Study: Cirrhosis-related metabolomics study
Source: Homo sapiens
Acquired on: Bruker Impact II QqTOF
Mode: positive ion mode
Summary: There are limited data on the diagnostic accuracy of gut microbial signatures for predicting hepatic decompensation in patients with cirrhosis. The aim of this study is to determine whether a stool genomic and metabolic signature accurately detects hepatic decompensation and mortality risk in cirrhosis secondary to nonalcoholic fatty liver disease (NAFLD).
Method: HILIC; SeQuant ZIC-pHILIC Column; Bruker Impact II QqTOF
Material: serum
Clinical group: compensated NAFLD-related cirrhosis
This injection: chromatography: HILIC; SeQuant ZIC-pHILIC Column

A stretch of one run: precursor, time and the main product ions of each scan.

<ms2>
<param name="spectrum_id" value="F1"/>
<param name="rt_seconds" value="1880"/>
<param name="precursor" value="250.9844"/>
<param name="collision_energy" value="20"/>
<mz_values>196.967 223.977 241.988</mz_values>
<intensity_values>62 90 100</intensity_values>
</ms2>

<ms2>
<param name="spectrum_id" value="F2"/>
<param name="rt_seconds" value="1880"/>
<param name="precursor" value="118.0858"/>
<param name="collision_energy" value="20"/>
<mz_values>72.081</mz_values>
<intensity_values>100</intensity_values>
</ms2>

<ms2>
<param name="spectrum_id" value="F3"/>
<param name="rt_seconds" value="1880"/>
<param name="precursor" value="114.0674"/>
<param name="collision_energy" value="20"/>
<mz_values>70.065 114.067</mz_values>
<intensity_values>71 100</intensity_values>
</ms2>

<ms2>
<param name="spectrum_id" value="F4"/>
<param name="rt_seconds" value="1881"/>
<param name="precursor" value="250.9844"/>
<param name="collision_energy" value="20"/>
<mz_values>196.966 223.977 241.988 250.987</mz_values>
<intensity_values>64 100 81 51</intensity_values>
</ms2>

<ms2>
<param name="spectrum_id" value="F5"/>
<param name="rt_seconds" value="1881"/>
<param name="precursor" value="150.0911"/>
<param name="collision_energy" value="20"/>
<mz_values>150.092</mz_values>
<intensity_values>100</intensity_values>
</ms2>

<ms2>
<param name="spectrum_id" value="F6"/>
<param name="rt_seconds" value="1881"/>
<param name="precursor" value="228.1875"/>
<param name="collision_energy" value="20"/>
<mz_values>67.054 81.070 95.086 109.102</mz_values>
<intensity_values>41 44 100 42</intensity_values>
</ms2>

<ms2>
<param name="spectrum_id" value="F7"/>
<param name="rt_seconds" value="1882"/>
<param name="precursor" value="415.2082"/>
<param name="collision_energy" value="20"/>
<mz_values>119.086</mz_values>
<intensity_values>100</intensity_values>
</ms2>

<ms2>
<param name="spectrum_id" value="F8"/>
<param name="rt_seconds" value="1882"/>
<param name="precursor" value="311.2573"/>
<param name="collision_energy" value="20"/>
<mz_values>91.055</mz_values>
<intensity_values>100</intensity_values>
</ms2>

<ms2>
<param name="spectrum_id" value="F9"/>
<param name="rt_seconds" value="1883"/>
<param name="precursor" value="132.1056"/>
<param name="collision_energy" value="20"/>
<mz_values>86.097</mz_values>
<intensity_values>100</intensity_values>
</ms2>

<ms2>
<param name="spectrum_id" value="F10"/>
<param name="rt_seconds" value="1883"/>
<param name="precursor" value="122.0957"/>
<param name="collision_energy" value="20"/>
<mz_values>122.097</mz_values>
<intensity_values>100</intensity_values>
</ms2>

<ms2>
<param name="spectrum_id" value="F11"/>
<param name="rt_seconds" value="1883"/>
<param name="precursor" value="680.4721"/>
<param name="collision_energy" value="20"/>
<mz_values>607.390 663.454 664.460</mz_values>
<intensity_values>17 100 35</intensity_values>
</ms2>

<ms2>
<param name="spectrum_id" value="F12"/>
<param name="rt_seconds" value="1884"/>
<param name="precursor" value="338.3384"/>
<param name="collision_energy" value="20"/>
<mz_values>90.055 338.338</mz_values>
<intensity_values>100 93</intensity_values>
</ms2>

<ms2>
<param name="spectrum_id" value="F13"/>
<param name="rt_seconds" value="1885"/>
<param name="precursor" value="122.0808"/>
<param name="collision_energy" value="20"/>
<mz_values>122.097</mz_values>
<intensity_values>100</intensity_values>
</ms2>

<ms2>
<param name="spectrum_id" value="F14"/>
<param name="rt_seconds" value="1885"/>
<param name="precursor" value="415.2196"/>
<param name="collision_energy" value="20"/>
<mz_values>119.086 135.079</mz_values>
<intensity_values>100 33</intensity_values>
</ms2>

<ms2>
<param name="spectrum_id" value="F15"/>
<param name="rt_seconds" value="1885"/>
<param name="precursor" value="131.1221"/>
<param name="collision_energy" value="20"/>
<mz_values>86.097</mz_values>
<intensity_values>100</intensity_values>
</ms2>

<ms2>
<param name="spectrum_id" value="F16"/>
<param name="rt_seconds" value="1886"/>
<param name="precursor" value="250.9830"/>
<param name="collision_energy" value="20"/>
<mz_values>196.966 223.978 241.987</mz_values>
<intensity_values>45 89 100</intensity_values>
</ms2>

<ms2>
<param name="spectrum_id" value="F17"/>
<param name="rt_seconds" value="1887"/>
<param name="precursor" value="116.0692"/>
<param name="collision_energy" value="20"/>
<mz_values>70.065 72.081</mz_values>
<intensity_values>30 100</intensity_values>
</ms2>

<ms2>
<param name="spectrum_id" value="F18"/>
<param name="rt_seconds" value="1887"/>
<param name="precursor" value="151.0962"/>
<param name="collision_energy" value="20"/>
<mz_values>150.091</mz_values>
<intensity_values>100</intensity_values>
</ms2>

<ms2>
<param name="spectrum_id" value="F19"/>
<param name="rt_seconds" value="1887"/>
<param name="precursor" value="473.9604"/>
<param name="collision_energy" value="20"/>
<mz_values>464.959 473.957</mz_values>
<intensity_values>67 100</intensity_values>
</ms2>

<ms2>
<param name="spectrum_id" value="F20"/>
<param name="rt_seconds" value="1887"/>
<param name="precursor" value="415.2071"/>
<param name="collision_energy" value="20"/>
<mz_values>119.086</mz_values>
<intensity_values>100</intensity_values>
</ms2>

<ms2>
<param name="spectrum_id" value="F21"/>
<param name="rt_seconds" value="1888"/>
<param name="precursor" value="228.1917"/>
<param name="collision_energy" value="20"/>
<mz_values>67.055 81.070 95.086 109.102</mz_values>
<intensity_values>39 53 100 38</intensity_values>
</ms2>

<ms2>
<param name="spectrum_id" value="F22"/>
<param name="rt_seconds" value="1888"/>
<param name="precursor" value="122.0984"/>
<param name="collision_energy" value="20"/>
<mz_values>122.097</mz_values>
<intensity_values>100</intensity_values>
</ms2>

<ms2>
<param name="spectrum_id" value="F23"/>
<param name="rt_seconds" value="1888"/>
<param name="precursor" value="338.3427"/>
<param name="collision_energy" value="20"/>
<mz_values>90.055 338.340</mz_values>
<intensity_values>64 100</intensity_values>
</ms2>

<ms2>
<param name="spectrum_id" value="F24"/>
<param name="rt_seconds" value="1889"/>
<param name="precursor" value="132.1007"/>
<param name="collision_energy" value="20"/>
<mz_values>86.097</mz_values>
<intensity_values>100</intensity_values>
</ms2>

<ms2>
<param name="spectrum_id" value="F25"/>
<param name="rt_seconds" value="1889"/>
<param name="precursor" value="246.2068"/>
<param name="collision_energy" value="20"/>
<mz_values>246.209</mz_values>
<intensity_values>100</intensity_values>
</ms2>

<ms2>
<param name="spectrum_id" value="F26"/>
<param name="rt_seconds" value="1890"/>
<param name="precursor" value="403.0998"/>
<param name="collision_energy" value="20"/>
<mz_values>385.083</mz_values>
<intensity_values>100</intensity_values>
</ms2>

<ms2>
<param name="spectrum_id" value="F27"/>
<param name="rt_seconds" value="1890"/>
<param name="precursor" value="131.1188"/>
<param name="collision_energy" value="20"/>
<mz_values>86.097</mz_values>
<intensity_values>100</intensity_values>
</ms2>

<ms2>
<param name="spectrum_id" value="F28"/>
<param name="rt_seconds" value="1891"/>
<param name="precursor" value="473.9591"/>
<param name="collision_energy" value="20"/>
<mz_values>464.959 473.959</mz_values>
<intensity_values>81 100</intensity_values>
</ms2>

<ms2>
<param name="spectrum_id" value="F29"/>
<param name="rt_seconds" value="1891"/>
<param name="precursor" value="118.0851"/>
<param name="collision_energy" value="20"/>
<mz_values>72.081</mz_values>
<intensity_values>100</intensity_values>
</ms2>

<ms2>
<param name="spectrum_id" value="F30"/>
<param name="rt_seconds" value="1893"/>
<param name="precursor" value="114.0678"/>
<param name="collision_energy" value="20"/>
<mz_values>70.065 114.066</mz_values>
<intensity_values>100 77</intensity_values>
</ms2>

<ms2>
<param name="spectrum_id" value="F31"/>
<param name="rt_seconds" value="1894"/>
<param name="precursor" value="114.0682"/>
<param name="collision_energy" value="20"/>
<mz_values>70.065 114.068</mz_values>
<intensity_values>96 100</intensity_values>
</ms2>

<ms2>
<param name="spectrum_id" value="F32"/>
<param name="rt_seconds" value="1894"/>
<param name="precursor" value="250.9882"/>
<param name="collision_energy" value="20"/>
<mz_values>196.966 223.976 241.987 250.987</mz_values>
<intensity_values>48 100 88 58</intensity_values>
</ms2>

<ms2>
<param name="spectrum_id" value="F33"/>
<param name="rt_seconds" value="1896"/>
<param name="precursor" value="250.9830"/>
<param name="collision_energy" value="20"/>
<mz_values>196.967 223.977 241.987 250.987</mz_values>
<intensity_values>49 100 58 43</intensity_values>
</ms2>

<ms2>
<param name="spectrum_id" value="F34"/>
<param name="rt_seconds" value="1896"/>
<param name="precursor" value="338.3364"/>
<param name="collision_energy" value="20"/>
<mz_values>90.056 338.339</mz_values>
<intensity_values>74 100</intensity_values>
</ms2>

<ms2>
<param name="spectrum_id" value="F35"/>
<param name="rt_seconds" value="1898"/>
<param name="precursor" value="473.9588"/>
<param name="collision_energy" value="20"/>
<mz_values>473.953</mz_values>
<intensity_values>100</intensity_values>
</ms2>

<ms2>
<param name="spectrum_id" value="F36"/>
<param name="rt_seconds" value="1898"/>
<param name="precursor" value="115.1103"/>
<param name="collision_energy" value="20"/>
<mz_values>70.065 72.081</mz_values>
<intensity_values>82 100</intensity_values>
</ms2>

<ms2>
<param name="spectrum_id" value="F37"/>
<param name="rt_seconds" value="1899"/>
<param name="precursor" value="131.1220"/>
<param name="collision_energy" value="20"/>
<mz_values>86.097</mz_values>
<intensity_values>100</intensity_values>
</ms2>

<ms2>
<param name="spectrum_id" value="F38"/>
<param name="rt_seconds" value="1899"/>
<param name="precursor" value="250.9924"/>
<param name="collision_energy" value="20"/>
<mz_values>196.968 223.976 241.987</mz_values>
<intensity_values>47 100 89</intensity_values>
</ms2>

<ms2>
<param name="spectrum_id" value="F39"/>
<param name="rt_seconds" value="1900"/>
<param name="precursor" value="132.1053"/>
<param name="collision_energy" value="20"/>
<mz_values>86.097</mz_values>
<intensity_values>100</intensity_values>
</ms2>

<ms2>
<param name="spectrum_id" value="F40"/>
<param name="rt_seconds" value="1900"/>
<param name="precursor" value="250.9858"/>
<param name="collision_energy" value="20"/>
<mz_values>196.967 223.976 241.987 250.988</mz_values>
<intensity_values>60 100 65 58</intensity_values>
</ms2>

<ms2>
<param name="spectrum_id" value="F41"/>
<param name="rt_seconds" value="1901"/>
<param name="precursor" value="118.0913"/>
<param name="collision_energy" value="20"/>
<mz_values>72.081</mz_values>
<intensity_values>100</intensity_values>
</ms2>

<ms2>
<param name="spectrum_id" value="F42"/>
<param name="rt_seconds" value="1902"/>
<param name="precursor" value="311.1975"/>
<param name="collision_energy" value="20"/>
<mz_values>91.054 149.024 311.201</mz_values>
<intensity_values>100 45 29</intensity_values>
</ms2>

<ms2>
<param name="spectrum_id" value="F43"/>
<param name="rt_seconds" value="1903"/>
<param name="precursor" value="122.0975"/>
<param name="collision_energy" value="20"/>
<mz_values>122.097</mz_values>
<intensity_values>100</intensity_values>
</ms2>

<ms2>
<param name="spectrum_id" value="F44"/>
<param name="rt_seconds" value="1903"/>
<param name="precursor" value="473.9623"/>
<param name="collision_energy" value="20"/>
<mz_values>464.956 473.957</mz_values>
<intensity_values>86 100</intensity_values>
</ms2>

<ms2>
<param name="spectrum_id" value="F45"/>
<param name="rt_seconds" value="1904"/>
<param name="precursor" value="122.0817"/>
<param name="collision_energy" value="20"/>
<mz_values>122.098</mz_values>
<intensity_values>100</intensity_values>
</ms2>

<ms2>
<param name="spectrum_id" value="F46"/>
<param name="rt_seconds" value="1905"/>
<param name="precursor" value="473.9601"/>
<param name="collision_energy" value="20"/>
<mz_values>464.958 473.958</mz_values>
<intensity_values>84 100</intensity_values>
</ms2>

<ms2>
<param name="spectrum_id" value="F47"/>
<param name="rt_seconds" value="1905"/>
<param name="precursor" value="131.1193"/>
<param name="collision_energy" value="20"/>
<mz_values>86.096 131.120</mz_values>
<intensity_values>100 29</intensity_values>
</ms2>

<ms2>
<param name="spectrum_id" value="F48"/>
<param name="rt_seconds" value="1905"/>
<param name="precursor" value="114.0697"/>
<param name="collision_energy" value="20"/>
<mz_values>70.065 114.067</mz_values>
<intensity_values>67 100</intensity_values>
</ms2>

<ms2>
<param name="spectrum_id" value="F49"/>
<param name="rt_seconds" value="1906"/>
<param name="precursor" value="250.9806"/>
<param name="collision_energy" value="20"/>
<mz_values>196.966 223.977 241.989</mz_values>
<intensity_values>66 100 78</intensity_values>
</ms2>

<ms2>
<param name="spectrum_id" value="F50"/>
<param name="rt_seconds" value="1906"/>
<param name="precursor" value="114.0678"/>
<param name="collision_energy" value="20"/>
<mz_values>70.065 114.067</mz_values>
<intensity_values>100 85</intensity_values>
</ms2>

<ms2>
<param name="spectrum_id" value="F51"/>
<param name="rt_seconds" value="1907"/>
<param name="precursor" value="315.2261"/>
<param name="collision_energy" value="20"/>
<mz_values>91.055 297.277</mz_values>
<intensity_values>100 32</intensity_values>
</ms2>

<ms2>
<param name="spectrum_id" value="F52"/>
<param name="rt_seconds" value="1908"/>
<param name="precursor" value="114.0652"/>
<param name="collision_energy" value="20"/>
<mz_values>70.065 114.067</mz_values>
<intensity_values>100 89</intensity_values>
</ms2>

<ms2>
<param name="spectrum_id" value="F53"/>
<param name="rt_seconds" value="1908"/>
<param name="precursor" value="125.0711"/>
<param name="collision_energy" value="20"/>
<mz_values>125.071</mz_values>
<intensity_values>100</intensity_values>
</ms2>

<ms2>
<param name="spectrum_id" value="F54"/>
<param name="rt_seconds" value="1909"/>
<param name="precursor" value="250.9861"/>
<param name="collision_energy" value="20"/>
<mz_values>196.967 223.977 241.987 250.987</mz_values>
<intensity_values>56 100 67 40</intensity_values>
</ms2>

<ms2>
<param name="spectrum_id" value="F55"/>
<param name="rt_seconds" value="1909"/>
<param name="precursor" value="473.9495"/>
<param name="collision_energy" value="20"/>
<mz_values>473.958</mz_values>
<intensity_values>100</intensity_values>
</ms2>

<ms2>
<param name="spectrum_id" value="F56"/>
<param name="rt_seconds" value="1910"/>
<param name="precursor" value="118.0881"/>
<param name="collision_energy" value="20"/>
<mz_values>72.081</mz_values>
<intensity_values>100</intensity_values>
</ms2>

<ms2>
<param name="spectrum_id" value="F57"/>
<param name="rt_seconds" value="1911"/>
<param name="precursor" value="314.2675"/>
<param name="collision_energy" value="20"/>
<mz_values>91.055 149.024</mz_values>
<intensity_values>100 34</intensity_values>
</ms2>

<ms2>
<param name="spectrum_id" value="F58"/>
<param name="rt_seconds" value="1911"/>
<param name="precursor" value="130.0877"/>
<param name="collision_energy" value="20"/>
<mz_values>86.097</mz_values>
<intensity_values>100</intensity_values>
</ms2>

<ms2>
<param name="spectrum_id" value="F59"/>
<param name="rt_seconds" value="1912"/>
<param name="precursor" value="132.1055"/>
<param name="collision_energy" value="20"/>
<mz_values>86.097</mz_values>
<intensity_values>100</intensity_values>
</ms2>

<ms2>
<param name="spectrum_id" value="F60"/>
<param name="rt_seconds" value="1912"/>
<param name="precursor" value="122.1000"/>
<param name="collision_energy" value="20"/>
<mz_values>122.097</mz_values>
<intensity_values>100</intensity_values>
</ms2>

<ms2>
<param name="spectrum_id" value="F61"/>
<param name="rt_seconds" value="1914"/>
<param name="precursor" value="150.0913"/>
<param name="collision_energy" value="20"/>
<mz_values>150.093</mz_values>
<intensity_values>100</intensity_values>
</ms2>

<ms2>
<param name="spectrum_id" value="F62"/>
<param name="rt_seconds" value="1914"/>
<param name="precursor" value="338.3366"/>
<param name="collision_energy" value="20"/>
<mz_values>90.055</mz_values>
<intensity_values>100</intensity_values>
</ms2>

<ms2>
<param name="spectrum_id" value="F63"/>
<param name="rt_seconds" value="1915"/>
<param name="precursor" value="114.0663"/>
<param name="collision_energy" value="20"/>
<mz_values>70.066 114.067</mz_values>
<intensity_values>89 100</intensity_values>
</ms2>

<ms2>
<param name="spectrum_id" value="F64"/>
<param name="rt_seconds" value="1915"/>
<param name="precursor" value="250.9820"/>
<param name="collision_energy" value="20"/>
<mz_values>196.966 223.976 241.987</mz_values>
<intensity_values>44 100 78</intensity_values>
</ms2>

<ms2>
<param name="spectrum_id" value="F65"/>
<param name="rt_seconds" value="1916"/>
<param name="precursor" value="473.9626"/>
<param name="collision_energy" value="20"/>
<mz_values>464.958 473.958</mz_values>
<intensity_values>88 100</intensity_values>
</ms2>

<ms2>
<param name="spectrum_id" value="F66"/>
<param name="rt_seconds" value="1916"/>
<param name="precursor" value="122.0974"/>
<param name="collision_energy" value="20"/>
<mz_values>122.097</mz_values>
<intensity_values>100</intensity_values>
</ms2>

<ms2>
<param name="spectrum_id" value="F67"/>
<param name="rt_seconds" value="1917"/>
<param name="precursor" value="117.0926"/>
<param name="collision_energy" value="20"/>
<mz_values>70.065 72.081</mz_values>
<intensity_values>25 100</intensity_values>
</ms2>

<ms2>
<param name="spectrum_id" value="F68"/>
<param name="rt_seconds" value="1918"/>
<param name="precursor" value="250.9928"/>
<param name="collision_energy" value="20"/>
<mz_values>196.967 223.977 241.987 250.990</mz_values>
<intensity_values>80 100 83 60</intensity_values>
</ms2>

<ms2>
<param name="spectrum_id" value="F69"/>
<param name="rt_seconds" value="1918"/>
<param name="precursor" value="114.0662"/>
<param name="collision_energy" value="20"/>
<mz_values>70.065 114.067</mz_values>
<intensity_values>100 86</intensity_values>
</ms2>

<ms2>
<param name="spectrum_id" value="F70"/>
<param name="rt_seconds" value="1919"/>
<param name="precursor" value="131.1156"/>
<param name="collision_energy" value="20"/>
<mz_values>86.097 89.071</mz_values>
<intensity_values>100 26</intensity_values>
</ms2>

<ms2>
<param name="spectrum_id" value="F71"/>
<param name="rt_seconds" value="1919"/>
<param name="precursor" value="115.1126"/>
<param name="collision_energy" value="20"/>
<mz_values>70.065 72.081</mz_values>
<intensity_values>53 100</intensity_values>
</ms2>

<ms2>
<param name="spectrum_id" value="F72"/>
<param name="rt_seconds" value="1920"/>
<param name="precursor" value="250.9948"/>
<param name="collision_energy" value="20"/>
<mz_values>196.966 223.977 241.988</mz_values>
<intensity_values>61 100 91</intensity_values>
</ms2>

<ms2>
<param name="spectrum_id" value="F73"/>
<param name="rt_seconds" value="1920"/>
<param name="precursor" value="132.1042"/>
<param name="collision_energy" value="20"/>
<mz_values>86.097</mz_values>
<intensity_values>100</intensity_values>
</ms2>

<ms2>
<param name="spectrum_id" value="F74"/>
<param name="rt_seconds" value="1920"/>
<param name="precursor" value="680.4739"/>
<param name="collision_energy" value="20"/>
<mz_values>607.393 608.392 663.455 664.458 665.457</mz_values>
<intensity_values>23 11 100 58 14</intensity_values>
</ms2>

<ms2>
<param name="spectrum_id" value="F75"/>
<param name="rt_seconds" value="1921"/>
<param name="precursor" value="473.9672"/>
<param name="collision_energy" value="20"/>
<mz_values>464.957</mz_values>
<intensity_values>100</intensity_values>
</ms2>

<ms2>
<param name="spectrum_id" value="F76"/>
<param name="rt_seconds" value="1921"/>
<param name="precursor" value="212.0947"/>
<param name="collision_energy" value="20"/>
<mz_values>212.095</mz_values>
<intensity_values>100</intensity_values>
</ms2>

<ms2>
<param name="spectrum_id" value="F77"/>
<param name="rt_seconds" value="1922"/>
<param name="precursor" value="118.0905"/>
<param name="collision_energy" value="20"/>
<mz_values>72.081</mz_values>
<intensity_values>100</intensity_values>
</ms2>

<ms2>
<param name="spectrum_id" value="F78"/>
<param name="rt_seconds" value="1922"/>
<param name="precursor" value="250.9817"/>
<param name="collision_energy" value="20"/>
<mz_values>196.968 223.978 241.988</mz_values>
<intensity_values>67 100 92</intensity_values>
</ms2>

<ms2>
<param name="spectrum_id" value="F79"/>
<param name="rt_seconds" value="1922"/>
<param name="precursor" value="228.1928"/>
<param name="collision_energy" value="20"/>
<mz_values>67.054 81.070 95.086 97.102 109.103</mz_values>
<intensity_values>37 39 100 31 44</intensity_values>
</ms2>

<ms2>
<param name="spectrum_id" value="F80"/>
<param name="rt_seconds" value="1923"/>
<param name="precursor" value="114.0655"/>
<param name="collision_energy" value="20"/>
<mz_values>70.065 114.067</mz_values>
<intensity_values>100 62</intensity_values>
</ms2>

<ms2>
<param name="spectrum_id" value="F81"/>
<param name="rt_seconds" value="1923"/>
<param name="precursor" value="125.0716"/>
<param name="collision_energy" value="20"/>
<mz_values>125.071</mz_values>
<intensity_values>100</intensity_values>
</ms2>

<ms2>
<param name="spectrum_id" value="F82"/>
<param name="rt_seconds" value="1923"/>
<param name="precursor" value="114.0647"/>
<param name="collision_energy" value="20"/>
<mz_values>70.065 114.067</mz_values>
<intensity_values>94 100</intensity_values>
</ms2>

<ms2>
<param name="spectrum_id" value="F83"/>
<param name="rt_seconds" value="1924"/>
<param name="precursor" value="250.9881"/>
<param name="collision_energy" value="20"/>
<mz_values>196.966 223.977 241.989 250.988</mz_values>
<intensity_values>62 100 67 47</intensity_values>
</ms2>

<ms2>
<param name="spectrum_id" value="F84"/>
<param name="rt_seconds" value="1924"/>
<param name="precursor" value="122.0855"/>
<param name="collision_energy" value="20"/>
<mz_values>122.098</mz_values>
<intensity_values>100</intensity_values>
</ms2>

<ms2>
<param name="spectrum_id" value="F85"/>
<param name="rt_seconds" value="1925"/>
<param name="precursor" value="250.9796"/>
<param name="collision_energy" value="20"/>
<mz_values>196.967 223.976 241.988</mz_values>
<intensity_values>75 100 83</intensity_values>
</ms2>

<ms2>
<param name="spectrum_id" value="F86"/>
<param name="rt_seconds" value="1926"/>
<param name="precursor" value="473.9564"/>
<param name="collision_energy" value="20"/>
<mz_values>464.954 473.961</mz_values>
<intensity_values>100 80</intensity_values>
</ms2>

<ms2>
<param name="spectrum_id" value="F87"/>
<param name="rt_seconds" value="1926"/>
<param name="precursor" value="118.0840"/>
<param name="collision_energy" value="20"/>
<mz_values>72.081</mz_values>
<intensity_values>100</intensity_values>
</ms2>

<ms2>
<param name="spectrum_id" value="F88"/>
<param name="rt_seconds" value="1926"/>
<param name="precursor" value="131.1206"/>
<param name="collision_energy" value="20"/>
<mz_values>86.097</mz_values>
<intensity_values>100</intensity_values>
</ms2>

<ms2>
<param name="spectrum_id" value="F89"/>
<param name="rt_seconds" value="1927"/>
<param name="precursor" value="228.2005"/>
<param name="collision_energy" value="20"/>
<mz_values>95.086 109.102</mz_values>
<intensity_values>100 55</intensity_values>
</ms2>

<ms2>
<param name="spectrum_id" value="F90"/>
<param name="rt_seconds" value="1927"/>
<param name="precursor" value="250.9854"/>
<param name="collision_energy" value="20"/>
<mz_values>196.966 223.977 241.987 250.987</mz_values>
<intensity_values>56 100 71 40</intensity_values>
</ms2>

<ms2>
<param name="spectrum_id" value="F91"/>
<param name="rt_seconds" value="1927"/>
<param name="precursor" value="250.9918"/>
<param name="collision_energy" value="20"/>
<mz_values>196.967 223.977 241.988</mz_values>
<intensity_values>61 100 85</intensity_values>
</ms2>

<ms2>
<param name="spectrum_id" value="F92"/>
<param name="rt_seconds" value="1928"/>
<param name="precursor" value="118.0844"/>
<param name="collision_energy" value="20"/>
<mz_values>72.081</mz_values>
<intensity_values>100</intensity_values>
</ms2>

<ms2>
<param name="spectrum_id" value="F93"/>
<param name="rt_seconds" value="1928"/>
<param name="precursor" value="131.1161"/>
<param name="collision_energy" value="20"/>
<mz_values>86.097</mz_values>
<intensity_values>100</intensity_values>
</ms2>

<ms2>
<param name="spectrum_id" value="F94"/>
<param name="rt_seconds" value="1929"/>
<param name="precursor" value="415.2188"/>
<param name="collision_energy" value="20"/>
<mz_values>119.086</mz_values>
<intensity_values>100</intensity_values>
</ms2>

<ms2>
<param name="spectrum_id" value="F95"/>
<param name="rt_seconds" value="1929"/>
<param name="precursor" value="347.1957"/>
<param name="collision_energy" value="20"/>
<mz_values>313.273</mz_values>
<intensity_values>100</intensity_values>
</ms2>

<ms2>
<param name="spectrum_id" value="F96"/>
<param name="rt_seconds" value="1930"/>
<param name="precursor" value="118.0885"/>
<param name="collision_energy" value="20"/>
<mz_values>72.081</mz_values>
<intensity_values>100</intensity_values>
</ms2>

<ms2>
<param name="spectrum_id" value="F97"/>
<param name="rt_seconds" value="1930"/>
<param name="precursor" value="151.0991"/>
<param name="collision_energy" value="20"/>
<mz_values>150.093</mz_values>
<intensity_values>100</intensity_values>
</ms2>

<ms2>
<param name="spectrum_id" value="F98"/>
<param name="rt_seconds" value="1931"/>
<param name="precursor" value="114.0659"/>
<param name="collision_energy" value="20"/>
<mz_values>70.065 114.067</mz_values>
<intensity_values>100 71</intensity_values>
</ms2>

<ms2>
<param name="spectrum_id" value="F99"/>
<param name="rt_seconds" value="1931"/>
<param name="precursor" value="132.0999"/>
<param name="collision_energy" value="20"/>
<mz_values>86.097 89.071</mz_values>
<intensity_values>100 36</intensity_values>
</ms2>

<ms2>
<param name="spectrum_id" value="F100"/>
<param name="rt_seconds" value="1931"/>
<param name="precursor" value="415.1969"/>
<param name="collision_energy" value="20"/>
<mz_values>119.087 135.082</mz_values>
<intensity_values>100 38</intensity_values>
</ms2>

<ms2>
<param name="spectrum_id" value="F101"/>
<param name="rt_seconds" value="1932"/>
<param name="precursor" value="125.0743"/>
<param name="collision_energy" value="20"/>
<mz_values>84.044</mz_values>
<intensity_values>100</intensity_values>
</ms2>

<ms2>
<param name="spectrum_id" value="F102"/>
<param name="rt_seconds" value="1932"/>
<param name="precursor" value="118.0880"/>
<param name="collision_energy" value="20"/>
<mz_values>72.081</mz_values>
<intensity_values>100</intensity_values>
</ms2>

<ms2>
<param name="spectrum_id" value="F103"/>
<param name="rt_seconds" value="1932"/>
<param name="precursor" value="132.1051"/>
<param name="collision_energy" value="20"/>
<mz_values>86.097 89.070</mz_values>
<intensity_values>100 17</intensity_values>
</ms2>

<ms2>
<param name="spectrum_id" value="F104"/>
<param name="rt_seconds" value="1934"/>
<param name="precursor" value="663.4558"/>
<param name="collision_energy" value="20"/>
<mz_values>663.458</mz_values>
<intensity_values>100</intensity_values>
</ms2>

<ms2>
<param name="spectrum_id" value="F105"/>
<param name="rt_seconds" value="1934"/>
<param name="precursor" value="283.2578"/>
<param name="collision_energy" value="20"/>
<mz_values>73.028</mz_values>
<intensity_values>100</intensity_values>
</ms2>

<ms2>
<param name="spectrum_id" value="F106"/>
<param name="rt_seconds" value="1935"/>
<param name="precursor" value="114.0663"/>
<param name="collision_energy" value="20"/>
<mz_values>70.065 114.067</mz_values>
<intensity_values>95 100</intensity_values>
</ms2>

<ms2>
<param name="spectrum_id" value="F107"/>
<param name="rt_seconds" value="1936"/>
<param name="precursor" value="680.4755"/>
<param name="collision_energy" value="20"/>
<mz_values>607.395 663.454 664.459 665.469</mz_values>
<intensity_values>25 100 48 11</intensity_values>
</ms2>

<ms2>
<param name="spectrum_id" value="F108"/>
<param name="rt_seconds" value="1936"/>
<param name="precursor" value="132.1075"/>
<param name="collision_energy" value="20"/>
<mz_values>86.096</mz_values>
<intensity_values>100</intensity_values>
</ms2>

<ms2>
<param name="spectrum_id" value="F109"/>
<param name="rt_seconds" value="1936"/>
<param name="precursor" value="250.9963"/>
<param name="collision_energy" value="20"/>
<mz_values>196.966 223.976 241.988</mz_values>
<intensity_values>64 87 100</intensity_values>
</ms2>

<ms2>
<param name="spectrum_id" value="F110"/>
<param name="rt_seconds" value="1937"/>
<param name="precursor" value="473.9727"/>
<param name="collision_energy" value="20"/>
<mz_values>464.957</mz_values>
<intensity_values>100</intensity_values>
</ms2>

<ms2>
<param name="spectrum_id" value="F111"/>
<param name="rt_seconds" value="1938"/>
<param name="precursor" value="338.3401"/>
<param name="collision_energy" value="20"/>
<mz_values>90.055 338.343</mz_values>
<intensity_values>100 92</intensity_values>
</ms2>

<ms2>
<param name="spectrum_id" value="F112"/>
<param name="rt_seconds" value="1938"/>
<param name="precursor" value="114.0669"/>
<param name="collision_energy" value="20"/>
<mz_values>70.065 114.066</mz_values>
<intensity_values>89 100</intensity_values>
</ms2>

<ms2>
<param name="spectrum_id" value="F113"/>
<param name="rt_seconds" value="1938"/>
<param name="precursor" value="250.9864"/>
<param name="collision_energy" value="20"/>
<mz_values>196.966 223.977 241.987 250.987</mz_values>
<intensity_values>83 100 82 50</intensity_values>
</ms2>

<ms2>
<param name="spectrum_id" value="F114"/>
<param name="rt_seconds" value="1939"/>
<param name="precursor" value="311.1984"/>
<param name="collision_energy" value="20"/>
<mz_values>91.055 149.025</mz_values>
<intensity_values>100 29</intensity_values>
</ms2>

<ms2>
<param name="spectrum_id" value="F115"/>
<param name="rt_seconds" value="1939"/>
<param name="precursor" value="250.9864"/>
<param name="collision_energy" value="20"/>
<mz_values>196.966 223.977 241.988 250.988</mz_values>
<intensity_values>63 96 100 56</intensity_values>
</ms2>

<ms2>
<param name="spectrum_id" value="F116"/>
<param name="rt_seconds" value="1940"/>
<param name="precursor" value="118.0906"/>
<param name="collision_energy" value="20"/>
<mz_values>72.081</mz_values>
<intensity_values>100</intensity_values>
</ms2>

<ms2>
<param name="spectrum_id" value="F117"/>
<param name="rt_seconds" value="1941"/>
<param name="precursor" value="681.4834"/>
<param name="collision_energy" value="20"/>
<mz_values>607.393 663.453 664.458 665.461</mz_values>
<intensity_values>20 100 50 17</intensity_values>
</ms2>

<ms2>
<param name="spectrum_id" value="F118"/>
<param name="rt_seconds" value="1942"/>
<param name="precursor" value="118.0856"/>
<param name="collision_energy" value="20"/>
<mz_values>72.081</mz_values>
<intensity_values>100</intensity_values>
</ms2>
